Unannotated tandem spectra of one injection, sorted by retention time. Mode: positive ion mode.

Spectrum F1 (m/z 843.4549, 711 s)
strong (>30%): 158.967 226.953
medium (5-30%): 139.077 177.104 189.147 199.094 294.144 295.935 299.114 311.012 319.117 336.913 345.170 352.977 362.923 430.908 471.212 549.369 573.365 577.110 639.496 840.783

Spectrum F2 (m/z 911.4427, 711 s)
strong (>30%): 226.953
medium (5-30%): 90.983 158.963 179.108 294.938 341.151 362.922 639.493 640.496
weak (<5%): 124.093 177.090 226.890 231.060 270.990 298.965 372.111 426.223 499.281 539.276 571.467 671.091 727.327

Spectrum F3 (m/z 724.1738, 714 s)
strong (>30%): 685.445
medium (5-30%): 115.077 186.129 197.087 200.952 215.147 226.953 294.946 305.144 305.177 313.197 314.997 351.136 351.173 453.068 468.243 524.017 524.335 579.370 591.001 685.355 686.442

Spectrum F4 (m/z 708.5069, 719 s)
strong (>30%): 495.262 551.326 552.333 607.394 663.451
medium (5-30%): 137.063 158.966 162.052 195.099 200.949 227.956 245.072 253.108 269.962 295.167 439.189 496.270 497.264 608.397 609.397 639.510 664.475

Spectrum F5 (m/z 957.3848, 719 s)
strong (>30%): 226.954 295.152
medium (5-30%): 90.978 158.966 237.111 291.158 292.192 293.135 293.173 294.949 295.116 296.155 297.132 566.888 567.021 685.445 686.439
weak (<5%): 121.088 180.068 221.113 362.930 401.147

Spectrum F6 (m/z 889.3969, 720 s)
strong (>30%): 158.966 226.952
medium (5-30%): 90.980 135.007 200.951 229.125 311.022 395.100
weak (<5%): 179.070 226.114 230.247 270.981 323.050 339.203 356.175 439.229 461.265 499.932 557.268 685.430 686.432 802.420

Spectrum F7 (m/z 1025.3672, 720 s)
strong (>30%): 226.951
medium (5-30%): 163.002 362.924 363.142 363.174 365.153 365.191 365.221 366.098 367.132 367.167
weak (<5%): 195.103 257.076 270.279 283.111 313.155 362.887 363.210 363.250 364.152 366.193 685.434

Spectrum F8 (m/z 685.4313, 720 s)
strong (>30%): 685.435
weak (<5%): 685.269

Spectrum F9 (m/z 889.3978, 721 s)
strong (>30%): 158.966 226.950
medium (5-30%): 90.982 191.129 224.149 227.960 685.436
weak (<5%): 198.952 225.108 227.123 282.936 311.005 377.203 393.184 445.273 461.273 479.196 506.920 887.333

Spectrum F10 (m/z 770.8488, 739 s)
strong (>30%): 226.953
medium (5-30%): 89.071 103.081 198.954 267.121 293.120 296.995 298.018 299.982 329.060 362.928 430.913 498.917 573.976
weak (<5%): 146.093 177.120 299.026 337.161 363.940 431.206 497.964 527.104

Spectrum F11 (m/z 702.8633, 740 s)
strong (>30%): 226.953 362.921 430.906
medium (5-30%): 199.103 294.938 296.990 297.999 298.018 307.182 331.199 366.981 367.199 397.043 428.789 435.014 445.089 501.992 512.962 516.458 529.431 680.455 682.460

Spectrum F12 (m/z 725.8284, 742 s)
strong (>30%): 685.434 686.442
medium (5-30%): 687.443
weak (<5%): 90.977 124.052 157.123 226.951 237.108 241.150 254.114 279.196 307.141 325.161 352.711 383.171 383.217 389.116 425.168 425.214 561.460 563.382 664.441

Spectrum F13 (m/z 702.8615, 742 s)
strong (>30%): 226.951
medium (5-30%): 137.059 158.969 294.940 362.924 365.196 405.257 430.910 503.317 643.525
weak (<5%): 87.039 158.018 200.962 213.016 229.010 237.103 270.981 301.137 319.224 357.108 417.292 433.367

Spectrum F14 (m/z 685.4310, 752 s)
strong (>30%): 685.432
medium (5-30%): 123.044 135.005 226.953 281.133 411.214
weak (<5%): 132.993 158.965 173.015 173.161 203.982 241.006 267.150 308.143 325.174 391.077 413.275 431.064 451.962 487.361 515.431 683.500

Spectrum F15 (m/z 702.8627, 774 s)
strong (>30%): 226.952
medium (5-30%): 131.009 144.115 158.965 181.078 183.064 251.137 279.121 283.123 362.925 430.917
weak (<5%): 135.007 165.093 195.063 211.092 267.121 272.138 293.093 298.949 311.110 387.162 632.338

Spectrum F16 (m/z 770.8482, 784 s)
strong (>30%): 226.951
medium (5-30%): 90.983 117.089 174.155 180.114 195.089 228.951 231.091 294.938 298.025 326.183 339.013 351.212 356.926 362.921 394.194 426.987 430.918 455.190 456.828 524.840 738.465

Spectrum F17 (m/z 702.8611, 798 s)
strong (>30%): 226.950
medium (5-30%): 158.965 362.924
weak (<5%): 90.979 227.954 294.937 430.906

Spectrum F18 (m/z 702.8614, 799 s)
strong (>30%): 226.951
medium (5-30%): 158.966 362.921 430.911
weak (<5%): 90.981 200.953 227.957 294.937

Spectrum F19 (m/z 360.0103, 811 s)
strong (>30%): 224.939 338.906
medium (5-30%): 84.967 188.918 196.946 206.929 222.945 242.951 250.938 256.880 274.892 284.881 302.886 310.916 316.894 320.899 321.898 328.923 336.915 337.203 355.223 356.919

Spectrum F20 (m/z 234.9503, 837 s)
strong (>30%): 204.945
medium (5-30%): 48.018 106.068 132.906 134.906 150.914 161.916 168.928 169.930 170.923 178.917 181.876 186.933 188.932 198.929 201.927 203.936 205.941 206.948 218.936 227.880 234.947

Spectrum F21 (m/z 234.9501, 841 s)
strong (>30%): 186.935 204.947
medium (5-30%): 132.906 142.967 160.912 168.930 170.931 180.918 185.914 193.923 198.903 203.940 205.946 228.957 234.952

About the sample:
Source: Mus musculus
Mass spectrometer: maXis 4G
Preparation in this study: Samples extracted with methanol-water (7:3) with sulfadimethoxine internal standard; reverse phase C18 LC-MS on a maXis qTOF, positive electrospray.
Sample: time: time point 3; material: feces; treatment: phenylalanocholic, leucocholic and tyrosocholic acid gavage; extract: methanol-water (7:3)
Study: Bile acids gavage experiment
MassIVE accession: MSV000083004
